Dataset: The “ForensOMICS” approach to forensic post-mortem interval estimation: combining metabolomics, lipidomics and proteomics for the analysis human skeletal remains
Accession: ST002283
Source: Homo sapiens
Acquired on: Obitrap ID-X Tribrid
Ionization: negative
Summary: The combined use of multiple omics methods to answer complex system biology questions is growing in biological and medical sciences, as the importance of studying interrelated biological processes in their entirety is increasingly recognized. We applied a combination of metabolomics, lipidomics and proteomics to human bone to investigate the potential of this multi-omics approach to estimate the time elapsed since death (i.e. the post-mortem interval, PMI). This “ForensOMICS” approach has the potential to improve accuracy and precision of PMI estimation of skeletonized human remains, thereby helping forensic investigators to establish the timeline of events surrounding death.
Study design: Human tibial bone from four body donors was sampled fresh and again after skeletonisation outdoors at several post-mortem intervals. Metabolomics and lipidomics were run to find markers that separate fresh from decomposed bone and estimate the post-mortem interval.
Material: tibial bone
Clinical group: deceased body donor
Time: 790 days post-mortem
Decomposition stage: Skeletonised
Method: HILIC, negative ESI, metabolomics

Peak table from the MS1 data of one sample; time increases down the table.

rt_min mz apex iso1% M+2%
8.38 769.614 2.6e4 - -
8.38 473.253 2.5e4 - -
8.38 651.368 2.5e4 - -
8.38 703.444 2.1e4 - -
8.39 858.619 6.1e4 53 -
8.39 733.438 4.6e4 - -
8.39 819.612 3.5e4 - -
8.39 1033.602 3.3e4 - -
8.39 959.597 2.9e4 84 -
8.39 993.637 2.3e4 - -
8.39 739.534 2.2e4 - -
8.39 944.621 2.2e4 - -
8.40 383.145 2.7e4 - -
8.41 834.654 2.1e4 - -
8.42 747.426 6.3e4 - -
8.42 615.529 5.5e4 40 -
8.42 988.788 2.3e4 - -
8.43 743.638 8.8e4 46 -
8.43 739.622 5.6e4 55 -
8.43 583.881 3.2e4 - -
8.43 873.715 3.1e4 68 -
8.43 534.282 2.8e4 - -
8.43 417.285 2.2e4 - -
8.43 921.596 2.1e4 - -
8.44 588.510 1.1e5 37 26
8.44 658.485 5.2e4 43 -
8.44 488.322 3.8e4 - -
8.44 599.327 3.4e4 - -
8.44 561.345 3.2e4 - -
8.44 783.574 2.6e4 - -
8.45 759.575 2.6e4 - -
8.46 720.408 1.1e5 - -
8.46 789.623 3.8e4 - -
8.46 377.299 3.6e4 - -
8.46 748.429 3.6e4 - -
8.46 757.551 3.1e4 - -
8.46 383.351 2.4e4 - -
8.47 651.869 2.6e4 - -
8.47 708.525 2.2e4 - -
8.48 395.264 4.0e4 - -
8.48 724.870 2.5e4 - -
8.49 416.282 7.0e4 - -
8.49 868.634 3.8e4 - -
8.49 704.809 2.9e4 - -
8.49 642.835 2.7e4 - -
8.49 601.376 2.5e4 - -
8.50 1034.731 7.1e4 61 -
8.50 798.423 6.0e4 - -
8.50 661.524 5.6e4 53 -
8.50 760.571 5.2e4 51 -
8.50 773.376 4.3e4 - -
8.50 886.460 3.8e4 71 -
8.50 875.610 3.7e4 - -
8.50 598.853 2.9e4 - -
8.50 823.540 2.4e4 - -
8.50 690.389 2.3e4 - -
8.51 673.392 7.2e4 - -
8.51 517.298 7.0e4 37 -
8.51 751.407 6.0e4 - -
8.51 710.363 3.6e4 - -
8.51 444.890 2.9e4 - -
8.51 1002.705 2.7e4 80 -
8.51 607.324 2.7e4 - -
8.51 653.581 2.7e4 - -
8.51 495.360 2.4e4 - -
8.51 870.630 2.1e4 - -
8.52 857.556 4.4e4 - -
8.52 440.284 3.4e4 - -
8.52 645.852 2.4e4 - -
8.52 594.545 2.3e4 - -
8.52 844.797 2.1e4 - -
8.54 741.565 5.0e4 62 -
8.54 792.605 2.5e4 - -
8.55 920.597 5.3e4 - -
8.55 709.361 4.1e4 - -
8.55 577.518 3.6e4 - -
8.55 608.319 3.3e4 - -
8.55 686.833 2.9e4 - -
8.55 894.650 2.6e4 - -
8.55 844.631 2.5e4 - -
8.56 644.460 1.0e5 35 85
8.56 1166.052 8.1e4 93 59
8.56 732.552 6.8e4 - -
8.56 623.518 4.7e4 64 -
8.56 644.379 4.2e4 40 -
8.56 722.522 3.8e4 - -
8.56 740.497 3.6e4 - -
8.56 776.605 3.2e4 - -
8.56 714.414 2.5e4 - -
8.56 784.578 2.3e4 - -
8.56 718.563 2.3e4 - -
8.56 833.451 2.3e4 - -
8.56 1176.080 2.3e4 - -
8.56 838.781 2.2e4 - -
8.56 661.399 2.2e4 - -
8.56 489.342 2.1e4 - -
8.56 489.285 2.1e4 - -
8.57 704.545 5.4e4 62 -
8.57 564.533 5.1e4 38 -
8.57 654.566 3.8e4 - -
8.57 468.895 2.7e4 - -
8.58 662.547 7.5e4 37 42
8.58 676.516 5.7e4 42 -
8.58 656.883 4.8e4 - -
8.58 696.858 2.8e4 - -
8.58 630.808 2.7e4 - -
8.58 689.565 2.2e4 - -
8.59 543.440 5.7e4 46 -
8.59 852.653 5.3e4 64 -
8.59 686.591 4.3e4 - -
8.59 952.682 4.2e4 - -
8.59 500.849 2.6e4 - -
8.59 797.505 2.4e4 - -
8.59 710.822 2.2e4 - -
8.60 755.581 4.2e4 - -
8.60 676.563 3.7e4 - -
8.61 926.607 4.5e4 - -
8.62 826.638 7.9e4 47 -
8.62 811.567 7.6e4 - -
8.62 875.682 6.9e4 61 -
8.62 911.643 6.3e4 55 -
8.62 395.907 3.4e4 - -
8.62 577.865 2.4e4 - -
8.62 364.876 2.2e4 - -
8.63 645.616 3.1e4 - -
8.64 776.549 3.6e4 - -
8.64 849.666 3.1e4 - -
8.64 853.597 2.5e4 81 -
8.65 750.532 8.6e4 59 -
8.65 1178.772 3.8e4 68 -
8.65 651.368 2.5e4 - -
8.65 453.924 2.3e4 - -
8.66 721.410 6.1e4 - -
8.66 812.571 3.7e4 - -
8.66 858.673 3.6e4 - -
8.66 723.407 3.3e4 - -
8.66 583.213 2.7e4 - -
8.67 668.464 8.9e4 41 27
8.67 861.751 8.9e4 52 -
8.67 877.550 5.7e4 - -
8.67 752.409 4.6e4 - -
8.67 566.901 4.2e4 - -
8.67 799.426 3.4e4 - -
8.67 530.865 3.0e4 - -
8.67 714.840 2.8e4 - -
8.67 518.300 2.7e4 - -
8.67 792.470 2.5e4 - -
8.68 695.482 5.6e4 56 -
8.68 771.612 4.3e4 - -
8.68 363.941 2.3e4 - -
8.69 885.628 6.8e4 51 -
8.69 767.579 4.2e4 - -
8.69 1152.757 3.5e4 69 -
8.69 583.882 2.4e4 - -
8.69 685.340 2.2e4 - -
8.70 678.557 1.0e5 - -
8.70 679.561 7.8e4 48 -
8.70 498.914 5.4e4 - -
8.70 705.576 3.7e4 - -
8.71 580.862 2.3e4 - -
8.72 789.474 4.8e4 - -
8.72 784.587 7.9e4 60 -
8.72 733.588 7.6e4 43 -
8.72 790.477 5.1e4 - -
8.72 739.622 4.3e4 44 -
8.72 646.853 4.1e4 - -
8.73 689.588 8.9e4 38 -
8.73 670.596 7.2e4 52 -
8.73 919.597 7.1e4 - -
8.73 923.807 3.5e4 - -
8.73 721.490 3.1e4 - -
8.73 846.414 2.6e4 - -
8.73 694.538 2.2e4 - -
8.75 659.521 6.3e4 40 -
8.75 727.508 4.1e4 - -
8.75 765.455 2.8e4 - -
8.75 848.809 2.4e4 - -
8.77 565.518 7.9e4 43 -
8.78 830.535 4.1e4 - -
8.78 611.523 3.0e4 - -
8.79 614.526 1.1e5 39 30
8.79 641.545 5.3e4 - -
8.79 878.553 4.6e4 46 -
8.79 618.846 2.7e4 - -
8.79 452.860 2.6e4 - -
8.79 991.640 2.4e4 - -
8.80 725.603 7.5e4 52 -
8.80 742.618 4.5e4 49 -
8.80 770.795 3.1e4 - -
8.80 607.324 2.9e4 - -
8.80 1059.826 2.4e4 86 -
8.80 482.871 2.3e4 - -
8.80 776.598 2.2e4 - -
8.81 726.532 7.4e4 67 -
8.81 733.551 4.4e4 - -
8.81 776.811 3.6e4 - -
8.81 732.589 3.4e4 - -
8.81 745.588 2.8e4 - -
8.81 512.877 2.6e4 - -
8.82 785.648 2.8e4 - -
8.82 698.795 2.5e4 - -
8.84 1006.693 9.3e4 66 42
8.84 672.568 8.3e4 - -
8.84 680.543 4.3e4 - -
8.84 970.713 3.2e4 - -
8.84 734.554 2.7e4 - -
8.84 432.863 2.5e4 - -
8.84 895.653 2.5e4 - -
8.85 846.665 8.5e4 61 28
8.85 673.571 6.3e4 51 -
8.85 872.680 5.5e4 69 -
8.85 1152.695 5.0e4 76 -
8.85 626.545 3.1e4 - -
8.85 910.681 2.8e4 - -
8.85 824.615 2.8e4 - -
8.85 1146.681 2.5e4 - -
8.85 495.361 2.2e4 - -
8.85 386.860 2.2e4 - -
8.85 888.459 2.1e4 - -
8.86 599.526 5.8e4 59 45
8.86 646.552 4.4e4 60 -
8.86 531.881 2.4e4 - -
8.87 656.581 7.1e4 42 -
8.87 764.453 6.3e4 - -
8.87 822.610 5.6e4 - -
8.88 462.878 2.6e4 - -
8.88 1074.679 2.4e4 - -
8.89 943.633 5.3e4 83 -
8.90 814.638 4.8e4 47 -
8.90 1126.680 4.1e4 61 -
8.90 945.699 2.7e4 - -
8.90 799.592 2.2e4 - -
8.91 980.676 7.8e4 62 59
8.91 722.406 6.1e4 - -
8.91 790.403 2.6e4 - -
8.91 703.444 2.4e4 - -
8.91 486.880 2.3e4 72 -
8.91 559.306 2.2e4 - -
8.92 763.457 6.1e4 - -
8.92 739.536 3.6e4 - -
8.93 641.545 7.2e4 56 -
8.93 738.532 3.4e4 - -
8.93 638.570 2.2e4 - -
8.93 1059.826 2.1e4 96 -
8.94 686.592 8.5e4 50 -
8.94 676.562 4.8e4 - -
8.94 832.450 3.3e4 61 -
8.94 931.615 3.0e4 - -
8.94 654.563 2.7e4 - -
8.95 829.633 2.8e4 - -
8.95 687.429 2.7e4 - -
8.95 690.578 2.3e4 - -
8.95 417.285 2.2e4 - -
8.96 971.650 5.4e4 - -
8.96 874.663 4.0e4 - -
8.96 688.562 3.2e4 - -
8.96 1040.643 2.3e4 - -
8.97 1055.616 1.1e5 60 -
8.97 797.649 8.9e4 - -
8.97 1129.620 8.2e4 43 -
8.97 1123.603 7.9e4 58 -
8.97 685.422 7.5e4 - -
8.97 972.658 6.4e4 - -
8.97 983.616 6.0e4 67 54
8.97 1191.590 5.7e4 59 -
8.97 700.606 4.6e4 49 -
8.97 909.637 4.3e4 - -
8.97 1197.607 3.7e4 57 -
8.97 1119.590 3.3e4 54 -
8.97 840.653 3.0e4 - -
8.97 693.577 2.8e4 - -
8.97 932.617 2.2e4 - -
8.98 915.629 9.1e4 66 54
8.98 612.555 7.2e4 50 -
8.98 931.755 4.9e4 60 -
8.98 1051.604 4.2e4 59 51
8.98 858.574 3.9e4 - -
8.98 844.632 3.0e4 - -
8.98 942.646 2.4e4 - -
8.98 1039.639 2.2e4 - -
8.98 811.494 2.2e4 - -
8.99 666.557 6.5e4 60 38
8.99 875.665 2.8e4 - -
8.99 1045.587 2.7e4 - -
8.99 1044.698 2.5e4 - -
9.00 735.549 4.9e4 53 -
9.00 798.651 4.5e4 - -
9.00 760.570 2.5e4 - -
9.00 469.127 2.4e4 - -
9.01 650.570 1.1e5 43 -
9.01 734.555 7.2e4 - -
9.01 945.639 6.1e4 54 -
9.01 1165.576 4.9e4 63 -
9.01 870.665 3.5e4 68 -
9.01 690.390 2.6e4 - -
9.01 1093.576 2.5e4 - -
9.01 845.633 2.3e4 - -
9.02 1035.618 1.1e5 58 -
9.02 1029.600 1.0e5 46 27
9.02 733.551 8.6e4 - -
9.02 771.631 8.2e4 60 -
9.02 1103.605 6.4e4 49 -
9.02 640.542 6.3e4 - -
9.02 803.588 2.3e4 - -
9.02 680.580 2.1e4 - -
9.03 769.620 1.1e5 51 -
9.03 889.615 8.2e4 63 44
9.03 957.601 5.4e4 61 -
9.03 883.688 4.3e4 62 -
9.03 1025.589 2.8e4 73 -
9.03 1171.592 2.8e4 - -
9.03 377.294 2.4e4 - -
9.03 883.614 2.2e4 - -
9.03 510.348 2.2e4 - -
9.04 844.645 5.7e4 43 -
9.04 861.751 2.9e4 74 -
9.05 1097.588 5.6e4 69 -
9.06 775.486 4.7e4 - -
9.07 684.612 8.4e4 46 -
9.07 732.588 6.2e4 - -
9.07 734.587 3.6e4 - -
9.08 743.610 3.5e4 - -
9.08 747.604 3.3e4 - -
9.09 742.618 8.5e4 - -
9.09 859.577 2.4e4 - -
9.10 771.669 6.1e4 47 -
9.10 477.342 3.5e4 - -
9.11 529.460 8.1e4 43 -
9.11 992.721 3.8e4 52 -
9.11 556.875 2.6e4 - -
9.12 700.411 3.1e4 - -
9.12 848.809 2.5e4 - -
9.14 560.884 6.7e4 - -
9.14 785.648 5.0e4 58 -
9.14 655.505 2.9e4 - -
9.14 598.853 2.9e4 - -
9.14 686.833 2.6e4 - -
9.15 377.243 3.4e4 - -
9.15 624.862 2.3e4 - -
9.15 625.260 2.3e4 - -
9.15 496.831 2.1e4 - -
9.15 709.538 2.5e4 - -
9.15 759.612 2.3e4 - -
9.16 871.687 1.1e5 53 -
9.16 626.571 2.7e4 - -
9.16 992.637 2.5e4 - -
9.16 577.865 2.3e4 - -
9.17 765.455 3.1e4 - -
9.17 798.508 2.2e4 - -
9.18 922.657 9.2e4 57 19
9.18 696.612 7.5e4 45 -
9.18 488.888 2.7e4 - -
9.18 362.871 2.3e4 - -
9.18 936.697 2.3e4 - -
9.18 710.822 2.3e4 - -
9.19 686.583 5.0e4 52 -
9.19 634.888 2.8e4 - -
9.19 751.500 2.7e4 - -
9.19 512.877 2.6e4 - -
9.19 773.376 2.3e4 - -
9.19 1104.734 2.1e4 - -
9.20 1036.747 7.3e4 80 28
9.20 840.470 5.6e4 - -
9.20 991.640 4.1e4 - -
9.20 674.394 3.4e4 - -
9.20 777.589 3.4e4 - -
9.20 928.676 3.3e4 - -
9.20 990.645 3.2e4 - -
9.20 867.589 2.6e4 - -
9.20 354.907 2.5e4 - -
9.20 518.300 2.3e4 - -
9.21 964.629 5.5e4 - -
9.21 1072.708 3.6e4 - -
9.21 489.285 2.1e4 - -
9.22 670.596 2.9e4 - -
9.22 637.322 2.7e4 - -
9.22 364.876 2.6e4 - -
9.22 887.461 2.2e4 - -
9.22 645.852 2.2e4 - -
9.23 861.692 4.8e4 - -
9.23 997.675 3.5e4 - -
9.23 694.538 3.1e4 - -
9.23 855.558 2.5e4 72 -
9.23 895.652 2.5e4 - -
9.23 1045.701 2.3e4 - -
9.23 886.611 2.2e4 - -
9.24 726.622 1.1e5 49 -
9.24 779.566 7.8e4 - -
9.24 716.594 7.7e4 - -
9.24 606.322 5.6e4 - -
9.24 703.597 5.0e4 - -
9.24 978.762 3.9e4 - -
9.24 696.859 3.4e4 - -
9.24 1073.711 2.7e4 - -
9.25 938.628 3.1e4 - -
9.25 782.568 2.8e4 - -
9.26 901.658 3.9e4 - -
9.26 772.614 3.8e4 - -
9.26 426.846 2.6e4 - -
9.26 623.579 2.4e4 - -
